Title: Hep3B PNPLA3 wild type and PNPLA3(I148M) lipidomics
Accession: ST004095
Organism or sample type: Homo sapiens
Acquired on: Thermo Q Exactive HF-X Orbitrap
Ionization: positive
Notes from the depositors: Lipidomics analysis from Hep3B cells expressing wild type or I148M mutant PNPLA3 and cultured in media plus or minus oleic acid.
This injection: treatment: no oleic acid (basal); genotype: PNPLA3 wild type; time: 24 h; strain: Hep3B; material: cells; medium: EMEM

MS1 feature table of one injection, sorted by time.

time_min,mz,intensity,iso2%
20.95,600.468,1.3e6,-
20.95,584.473,1.1e6,-
20.95,669.623,1.0e6,-
20.95,222.957,9.3e5,-
20.96,589.519,2.7e6,-
20.96,704.630,1.4e6,-
20.96,222.706,1.3e6,-
20.98,1716.521,5.2e6,63
20.98,1742.534,3.4e6,81
20.98,1676.494,1.3e6,-
20.98,496.420,1.3e6,-
20.99,885.731,6.8e6,-
20.99,857.415,4.7e6,-
20.99,865.705,4.7e6,-
20.99,1673.546,4.4e6,-
20.99,872.283,4.4e6,-
20.99,716.632,3.3e6,-
20.99,1564.404,3.2e6,-
20.99,858.405,2.6e6,-
20.99,873.299,2.6e6,-
20.99,216.196,2.0e6,-
20.99,216.202,1.7e6,-
20.99,1827.633,1.6e6,-
20.99,216.447,1.1e6,-
20.99,556.442,1.1e6,-
20.99,628.499,9.5e5,-
20.99,216.453,7.8e5,-
21.01,563.503,5.9e6,-
21.01,808.775,9.9e5,-
21.02,718.645,2.6e6,-
21.02,1537.385,1.3e6,-
21.02,1854.650,1.3e6,-
21.03,952.833,6.7e6,-
21.03,831.733,3.5e6,-
21.03,1645.523,2.9e6,67
21.03,845.935,2.8e6,-
21.03,1690.510,2.3e6,83
21.03,658.509,1.5e6,-
21.03,972.859,8.9e5,-
21.03,246.101,8.4e5,-
21.03,218.211,8.3e5,-
21.03,523.472,7.7e5,-
21.03,209.943,7.6e5,-
21.03,637.624,7.0e5,-
21.05,1008.885,5.7e6,-
21.05,859.715,5.2e6,29
21.05,968.865,4.1e6,-
21.05,1032.894,4.0e6,34
21.05,537.487,3.5e6,-
21.05,630.618,2.9e6,-
21.05,759.671,2.4e6,-
21.05,614.483,1.8e6,-
21.05,526.431,1.8e6,-
21.05,914.889,1.7e6,-
21.05,725.687,1.5e6,-
21.05,482.405,1.4e6,-
21.05,1001.793,9.5e5,-
21.05,217.104,8.9e5,-
21.05,452.394,7.9e5,-
21.05,204.098,7.4e5,-
21.06,723.601,4.7e6,-
21.06,985.819,4.1e6,-
21.06,760.582,1.5e6,-
21.06,419.315,1.5e6,-
21.06,922.790,1.3e6,-
21.06,907.772,1.2e6,-
21.06,726.690,1.1e6,-
21.06,512.416,1.1e6,-
21.06,546.285,6.5e5,-
21.08,742.649,4.4e6,-
21.08,729.657,2.2e6,-
21.08,717.639,1.4e6,-
21.08,438.379,1.1e6,-
21.08,352.245,9.1e5,-
21.08,746.563,7.5e5,-
21.09,959.805,3.7e6,-
21.09,1752.603,2.9e6,-
21.09,1010.875,1.9e6,-
21.09,995.881,1.9e6,-
21.09,967.879,1.8e6,-
21.09,540.447,1.1e6,-
21.09,702.535,1.0e6,-
21.09,644.494,9.5e5,-
21.11,951.777,6.0e6,-
21.11,972.896,4.0e6,-
21.11,922.607,3.5e6,-
21.11,939.206,3.1e6,-
21.11,1849.625,3.1e6,-
21.11,985.881,2.8e6,-
21.11,1868.670,2.4e6,-
21.11,971.877,2.2e6,-
21.11,666.600,2.1e6,-
21.11,668.617,2.0e6,-
21.12,931.741,3.7e6,-
21.12,1842.650,2.2e6,-
21.12,232.707,1.4e6,-
21.12,679.633,9.3e5,-
21.14,925.763,7.1e6,-
21.14,887.807,2.6e6,-
21.14,666.658,2.2e6,-
21.14,202.068,1.3e6,-
21.15,946.875,5.9e6,-
21.15,945.864,4.2e6,-
21.15,226.455,2.2e6,-
21.17,896.923,6.1e6,-
21.17,912.846,6.0e6,-
21.17,897.914,3.9e6,-
21.17,226.204,3.1e6,-
21.17,226.210,2.9e6,-
21.17,226.461,1.9e6,-
21.18,1771.572,7.2e6,-
21.18,214.419,4.0e6,-
21.18,302.794,1.7e6,-
21.21,219.951,2.7e6,-
21.21,219.957,2.6e6,-
21.23,871.244,7.4e6,-
21.23,886.489,6.9e6,-
21.23,899.745,5.7e6,-
21.23,872.234,4.9e6,-
21.23,219.700,4.5e6,-
21.23,219.706,3.6e6,-
21.23,302.789,1.6e6,-
21.26,1718.538,3.7e6,-
21.27,1692.518,7.1e6,75
21.27,845.566,3.8e6,-
21.27,1475.368,3.6e6,99
21.27,860.130,3.5e6,-
21.27,213.196,3.1e6,-
21.27,213.202,2.7e6,-
21.27,861.146,2.4e6,-
21.27,846.556,2.3e6,-
21.27,213.453,1.6e6,-
21.27,213.447,1.5e6,-
21.29,1501.384,6.7e6,94
21.29,852.350,2.7e6,-
21.29,1727.602,2.3e6,98
21.29,608.566,1.9e6,-
21.30,873.730,7.5e6,-
21.30,1315.201,4.4e6,48
21.30,570.458,2.0e6,-
21.30,438.379,1.5e6,-
21.32,1449.354,3.9e6,47
21.32,909.788,3.5e6,-
21.32,1859.727,3.2e6,98
21.32,671.575,1.9e6,-
21.32,1454.307,1.4e6,-
21.32,246.101,7.5e5,-
21.33,614.587,5.6e6,-
21.33,1237.156,5.3e6,39
21.33,1813.652,2.6e6,-
21.33,243.211,2.4e6,-
21.33,257.226,1.9e6,-
21.33,1341.220,1.7e6,-
21.33,287.273,1.7e6,-
21.33,259.242,1.7e6,-
21.33,917.834,1.5e6,-
21.33,916.832,1.4e6,-
21.33,203.179,1.3e6,-
21.33,969.872,1.1e6,-
21.33,565.567,9.7e5,-
21.33,219.211,8.6e5,-
21.34,1289.189,6.0e6,44
21.34,949.818,2.2e6,-
21.34,1833.709,2.2e6,-
21.34,1251.172,1.7e6,-
21.34,697.590,1.6e6,-
21.34,482.405,1.3e6,-
21.34,744.666,1.2e6,-
21.34,367.336,1.2e6,-
21.34,839.790,1.1e6,-
21.36,723.601,6.8e6,-
21.36,383.367,3.5e6,-
21.36,825.774,2.3e6,-
21.36,850.785,2.1e6,-
21.36,645.582,2.1e6,-
21.36,383.331,1.9e6,-
21.36,1780.636,1.1e6,-
21.36,1027.912,1.0e6,-
21.36,987.834,8.7e5,-
21.36,1001.902,7.8e5,-
21.36,954.849,7.8e5,-
21.36,708.608,6.4e5,-
21.38,890.817,5.1e6,-
21.38,974.874,4.1e6,23
21.38,872.776,2.6e6,-
21.38,1032.893,1.3e6,-
21.38,902.818,1.2e6,-
21.38,726.691,1.2e6,-
21.38,936.807,1.1e6,-
21.38,537.535,8.1e5,-
21.39,862.822,4.6e6,-
21.39,939.778,4.2e6,24
21.39,1006.878,3.2e6,-
21.39,1753.614,1.8e6,83
21.39,1819.661,1.6e6,-
21.39,617.550,1.6e6,-
21.39,961.817,1.4e6,-
21.39,1367.235,1.1e6,-
21.39,589.555,1.1e6,-
21.39,546.285,7.3e5,-
21.41,1793.648,2.8e6,74
21.41,1567.432,9.5e5,-
21.41,504.041,7.9e5,-
21.42,619.566,5.8e6,-
21.42,864.798,3.2e6,-
21.42,1000.897,1.1e6,-
21.42,1004.956,1.1e6,-
21.42,877.805,1.1e6,-
21.42,760.583,9.7e5,-
21.42,600.468,9.2e5,-
21.42,1541.414,9.2e5,-
21.42,942.848,8.7e5,-
21.42,271.151,7.1e5,-
21.43,913.762,6.4e6,26
21.43,591.534,4.7e6,-
21.43,1767.632,3.8e6,94
21.43,1727.601,2.3e6,-
21.43,644.494,1.1e6,-
21.43,732.550,1.1e6,-
21.43,223.204,9.1e5,-
21.43,1060.927,9.0e5,-
21.43,639.582,8.6e5,-
21.43,903.820,8.5e5,-
21.43,408.368,6.8e5,-
21.43,204.098,6.2e5,-
21.45,1034.911,4.9e6,35
21.45,836.806,4.8e6,14
21.45,563.539,1.7e6,-
21.45,963.904,1.7e6,-
21.45,851.788,1.5e6,-
21.45,885.088,1.3e6,-
21.45,900.679,1.2e6,-
21.45,707.606,1.0e6,-
21.45,886.077,9.0e5,-
21.45,901.695,8.6e5,-
21.45,679.634,7.9e5,-
21.45,681.483,7.2e5,-
21.45,211.133,6.7e5,-
21.45,1277.188,6.5e5,-
21.46,593.550,6.5e6,10
21.46,970.879,4.6e6,-
21.46,1741.617,2.1e6,103
21.46,876.801,1.7e6,-
21.46,704.631,1.5e6,-
21.46,756.664,8.6e5,-
21.46,725.609,7.3e5,-
21.48,565.519,4.4e6,-
21.48,922.843,4.3e6,33
21.48,887.747,3.1e6,-
21.48,1265.188,2.4e6,-
21.48,274.274,2.4e6,-
21.48,1715.602,1.4e6,-
21.48,381.352,9.3e5,-
21.48,1013.848,7.6e5,-
21.48,537.524,6.9e5,-
21.49,654.618,4.6e6,-
21.49,980.865,1.6e6,-
21.49,1504.404,1.6e6,-
21.49,1317.219,1.1e6,-
21.49,717.613,1.1e6,-
21.49,680.636,9.8e5,-
21.49,723.511,9.6e5,-
21.49,628.500,7.9e5,-
21.51,1593.450,1.9e6,85
21.51,996.894,1.4e6,-
21.51,215.179,1.4e6,-
21.51,391.284,1.2e6,-
21.51,810.791,1.2e6,-
21.51,1356.237,1.0e6,-
21.51,203.179,8.1e5,-
21.53,749.620,7.2e6,16
21.53,727.638,2.3e6,-
21.53,765.594,2.2e6,-
21.53,257.226,1.7e6,-
21.53,243.211,1.5e6,-
21.53,287.273,1.3e6,-
21.53,259.242,1.2e6,-
21.53,229.195,1.1e6,-
21.53,1407.264,6.6e5,-
21.54,1685.511,3.6e6,81
21.54,1014.905,3.3e6,37
21.54,979.809,2.7e6,-
21.54,658.596,1.9e6,-
21.54,233.226,9.1e5,-
21.54,247.242,8.7e5,-
21.54,273.257,8.3e5,-
21.55,1000.921,1.5e6,-
21.55,997.898,9.7e5,-
21.55,999.908,9.6e5,-
21.55,1899.727,9.2e5,-
21.55,967.617,9.2e5,-
21.55,285.242,8.3e5,-
21.55,246.243,7.5e5,-
21.55,951.246,6.8e5,-
21.57,683.608,4.6e6,-
21.57,1873.708,4.3e6,108
21.57,666.600,2.1e6,-
21.57,932.353,1.1e6,-
21.57,584.473,9.9e5,-
21.57,218.211,8.8e5,-
21.57,686.656,7.3e5,-
21.58,953.793,6.3e6,39
21.58,770.680,4.8e6,26
21.58,631.565,4.8e6,-
21.58,974.910,4.2e6,-
21.58,924.590,3.6e6,-
21.58,941.252,3.6e6,-
21.58,1853.657,1.6e6,-
21.58,233.211,1.5e6,-
21.58,1633.480,1.4e6,-
21.58,233.218,1.1e6,-
21.58,926.570,9.9e5,-
21.58,468.389,9.6e5,-
21.58,394.352,9.2e5,-
21.58,1044.988,8.3e5,-
21.58,637.623,6.8e5,-
21.60,925.581,2.4e6,-
21.60,702.650,2.2e6,-
21.60,549.487,1.4e6,-
21.60,943.283,8.8e5,-
21.60,233.469,8.7e5,-
21.60,233.462,8.7e5,-
21.60,915.839,8.0e5,-
21.61,1826.637,1.9e6,-
21.61,907.364,1.7e6,-
21.61,512.300,1.0e6,-
21.61,202.405,9.5e5,-
21.63,956.864,3.8e6,-
21.63,603.535,2.4e6,-
21.63,666.658,2.2e6,-
21.63,226.965,1.0e6,-
21.63,202.517,9.3e5,-
21.64,665.598,4.6e6,-
21.64,1800.614,3.5e6,82
21.64,949.899,3.2e6,-
21.64,226.708,1.8e6,-
21.64,226.714,1.6e6,-
21.64,661.611,1.5e6,-
21.64,681.595,1.2e6,-
21.66,898.920,5.5e6,-
21.66,914.883,5.3e6,-
21.66,899.911,3.7e6,-
21.66,214.414,2.3e6,-
21.66,746.564,1.6e6,-
21.66,1018.976,1.3e6,-
21.66,226.959,1.2e6,-
21.66,900.901,1.2e6,-
21.66,1036.923,1.1e6,-
21.66,452.394,9.8e5,-
21.66,504.041,6.9e5,-
21.67,1775.606,4.8e6,-
21.67,967.879,2.0e6,-
21.67,384.326,1.5e6,-
21.67,302.789,1.1e6,-
21.67,628.499,9.9e5,-
21.69,874.231,2.6e6,-
21.69,923.883,2.6e6,-
21.69,701.582,1.1e6,-
21.70,901.763,6.6e6,-
21.70,551.503,5.8e6,-
21.70,1010.912,4.5e6,-
21.70,873.245,4.4e6,-
21.70,888.520,4.1e6,-
21.70,889.538,2.7e6,-
21.70,1543.432,2.4e6,-
21.70,1564.493,1.7e6,-
21.70,220.204,1.6e6,-
21.72,383.367,2.3e6,-
21.72,1541.487,2.2e6,-
21.72,680.634,2.1e6,-
21.72,758.681,1.9e6,-
21.72,663.608,1.4e6,-
21.72,1027.914,1.1e6,-
21.72,496.421,9.4e5,-
21.73,1338.271,3.7e6,39
21.73,1300.262,3.5e6,-
21.73,759.673,2.7e6,-
21.73,1531.431,1.9e6,-
21.73,686.656,6.9e5,-
21.74,1316.295,4.0e6,52
21.74,261.258,2.6e6,-
21.74,214.418,2.5e6,-
21.74,1352.293,1.8e6,61
21.76,259.242,7.1e6,-
21.76,1309.251,6.5e6,35
21.76,247.242,6.4e6,-
21.76,229.195,5.4e6,-
21.76,233.226,5.3e6,-
21.76,674.671,4.7e6,-
21.76,367.286,4.2e6,-
21.76,313.289,4.1e6,-
21.76,371.434,4.0e6,-
21.76,1982.926,2.8e6,-
21.76,1331.230,2.6e6,-
21.76,285.257,2.5e6,-
21.76,205.195,2.3e6,-
21.76,245.226,2.2e6,-
21.76,658.651,2.1e6,-
21.76,235.242,1.5e6,-
21.76,255.211,1.5e6,-
